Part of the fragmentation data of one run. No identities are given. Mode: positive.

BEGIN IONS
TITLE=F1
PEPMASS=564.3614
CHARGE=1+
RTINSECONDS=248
87.0445 11
89.0602 98
131.0705 6
133.0859 100
177.1120 40
221.1382 12
283.1746 6
503.3046 6
547.3318 75
564.3591 34
END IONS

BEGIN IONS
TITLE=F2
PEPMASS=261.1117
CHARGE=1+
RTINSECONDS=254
105.0702 10
113.0599 6
131.0491 9
132.0568 4
141.0911 3
149.0240 4
149.0596 100
243.1012 7
261.1107 23
END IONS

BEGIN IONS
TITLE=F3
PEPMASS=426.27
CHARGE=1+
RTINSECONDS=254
215.1277 100
259.1537 9
303.1798 7
347.2061 3
391.2322 30
409.2429 11
END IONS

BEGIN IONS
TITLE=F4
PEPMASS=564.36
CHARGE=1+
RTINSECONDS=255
87.0446 15
89.0602 100
131.0705 6
133.0859 98
175.0968 5
177.1122 38
221.1383 7
503.3056 5
547.3320 68
564.3589 33
END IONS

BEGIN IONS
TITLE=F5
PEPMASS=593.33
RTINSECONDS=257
81.0340 1
89.0602 2
133.0858 2
343.1647 16
344.1726 43
468.2487 12
469.2562 8
593.3323 100
END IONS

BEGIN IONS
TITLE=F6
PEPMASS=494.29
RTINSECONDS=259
89.0602 9
133.0860 8
177.1113 4
396.3259 22
414.3363 100
494.2932 72
END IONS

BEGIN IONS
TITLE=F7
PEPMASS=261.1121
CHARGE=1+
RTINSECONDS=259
105.0702 9
113.0600 6
131.0492 9
132.0568 3
149.0597 100
243.1014 5
261.1101 22
END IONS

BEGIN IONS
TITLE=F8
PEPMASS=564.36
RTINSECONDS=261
80.0550 10
87.0446 15
89.0602 100
102.0679 12
124.0809 8
133.0860 89
177.1121 43
221.1381 10
547.3322 40
564.3633 19
END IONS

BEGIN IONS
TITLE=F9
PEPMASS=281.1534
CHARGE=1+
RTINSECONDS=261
107.0494 17
133.0648 100
147.0804 53
161.0960 12
173.0961 7
187.1116 20
281.1537 47
END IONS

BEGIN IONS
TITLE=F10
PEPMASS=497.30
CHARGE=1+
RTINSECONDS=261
89.0602 11
133.0859 10
177.1122 3
215.1277 100
259.1538 15
303.1798 15
347.2060 7
391.2320 4
479.2846 15
END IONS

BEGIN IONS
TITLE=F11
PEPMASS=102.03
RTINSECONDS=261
79.0184 100
88.0236 61
97.0081 5
END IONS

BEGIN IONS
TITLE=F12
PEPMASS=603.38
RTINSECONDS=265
89.0602 22
133.0860 20
215.1277 100
216.1311 64
259.1539 17
260.1572 15
304.1833 16
568.3408 41
586.3516 17
603.3782 37
END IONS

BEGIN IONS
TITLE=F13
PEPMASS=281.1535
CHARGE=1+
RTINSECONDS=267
99.0804 4
105.0703 3
107.0495 17
121.0644 3
133.0648 100
147.0803 53
161.0963 12
173.0960 8
187.1115 19
281.1529 50
END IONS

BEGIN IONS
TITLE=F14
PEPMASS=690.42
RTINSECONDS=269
89.0602 23
133.0860 19
177.1121 7
215.1277 100
259.1537 21
303.1800 18
347.2062 11
655.3898 18
673.3997 8
690.4272 30
END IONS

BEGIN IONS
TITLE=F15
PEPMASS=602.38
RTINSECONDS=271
89.0602 19
133.0859 19
177.1127 7
215.1277 100
259.1537 17
303.1799 18
347.2057 10
567.3373 24
585.3488 10
602.3737 18
END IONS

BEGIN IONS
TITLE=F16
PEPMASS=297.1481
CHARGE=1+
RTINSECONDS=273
107.0493 4
121.0650 7
133.0648 58
147.0804 100
149.0598 11
151.0753 8
159.0801 5
177.0909 4
279.1367 7
END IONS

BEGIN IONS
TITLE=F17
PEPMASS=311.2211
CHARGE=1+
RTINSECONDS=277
95.0859 7
109.1015 6
121.1015 8
153.0911 7
167.1064 7
257.1901 10
265.2160 9
275.2003 57
293.2108 100
311.2205 12
END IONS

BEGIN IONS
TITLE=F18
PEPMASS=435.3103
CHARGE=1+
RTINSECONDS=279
89.0603 15
133.0865 9
161.1322 12
179.1431 9
255.1738 11
363.2681 31
381.2786 60
399.2891 100
417.3006 43
435.3164 13
END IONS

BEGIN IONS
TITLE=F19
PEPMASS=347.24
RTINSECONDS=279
107.0860 5
121.1012 5
149.0962 6
153.0914 4
167.1066 6
257.1896 9
265.2151 6
275.2003 54
293.2108 100
311.2216 34
END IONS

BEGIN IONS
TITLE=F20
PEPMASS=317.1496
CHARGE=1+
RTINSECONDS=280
152.0704 4
229.1332 55
255.1489 13
257.1280 31
271.1439 51
289.1544 100
299.1388 82
317.1491 63
END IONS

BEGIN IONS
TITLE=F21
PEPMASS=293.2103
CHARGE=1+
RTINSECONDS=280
81.0705 4
93.0705 3
95.0859 4
121.1014 3
143.1066 100
147.1170 4
168.1018 35
257.1895 4
275.2005 25
293.2116 29
END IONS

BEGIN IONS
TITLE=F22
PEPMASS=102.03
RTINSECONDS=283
79.0184 100
88.0236 56
97.0289 3
END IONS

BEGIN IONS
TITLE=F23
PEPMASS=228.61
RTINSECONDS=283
110.0715 4
116.0708 21
156.0763 4
174.0949 71
175.1028 6
197.0976 100
220.1005 5
END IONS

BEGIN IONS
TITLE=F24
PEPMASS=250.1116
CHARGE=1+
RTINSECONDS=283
182.0494 77
194.0493 16
250.1118 100
END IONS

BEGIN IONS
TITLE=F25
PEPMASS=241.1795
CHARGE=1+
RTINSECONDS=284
81.0704 37
95.0859 35
99.0808 21
121.1013 37
163.1480 100
181.1586 68
187.1480 22
205.1585 33
223.1688 47
241.1789 55
END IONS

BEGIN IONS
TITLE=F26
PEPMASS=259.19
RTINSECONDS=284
81.0704 36
93.0703 22
95.0860 30
121.1014 50
163.1480 100
181.1586 65
187.1481 26
199.1691 27
223.1690 41
241.1795 39
END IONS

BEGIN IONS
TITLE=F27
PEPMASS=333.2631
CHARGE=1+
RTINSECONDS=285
81.0705 21
95.0860 25
109.1014 31
121.1014 11
123.1166 12
135.1168 16
243.2107 11
261.2206 29
279.2319 100
297.2431 30
END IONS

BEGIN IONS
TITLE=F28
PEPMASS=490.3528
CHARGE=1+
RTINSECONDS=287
89.0602 5
133.0859 5
255.2095 3
273.2209 15
383.2944 10
412.3206 20
430.3309 61
443.3148 5
472.3422 12
490.3524 100
END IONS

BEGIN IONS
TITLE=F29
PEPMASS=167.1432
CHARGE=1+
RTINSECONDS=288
81.0704 19
83.0860 30
84.9602 21
93.0703 30
95.0859 19
107.0858 31
109.1014 18
121.1013 22
149.1324 100
167.1429 96
END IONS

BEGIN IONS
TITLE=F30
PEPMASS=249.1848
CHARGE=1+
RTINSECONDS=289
79.0549 7
81.0704 8
93.0703 13
107.0858 15
121.1014 35
135.1169 16
137.0963 7
153.0907 8
231.1746 14
249.1847 100
END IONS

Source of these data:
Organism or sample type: Homo sapiens
Mass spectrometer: Q Exactive
Method: Q Exactive
Material: feces
Study: AMG SeedGrant
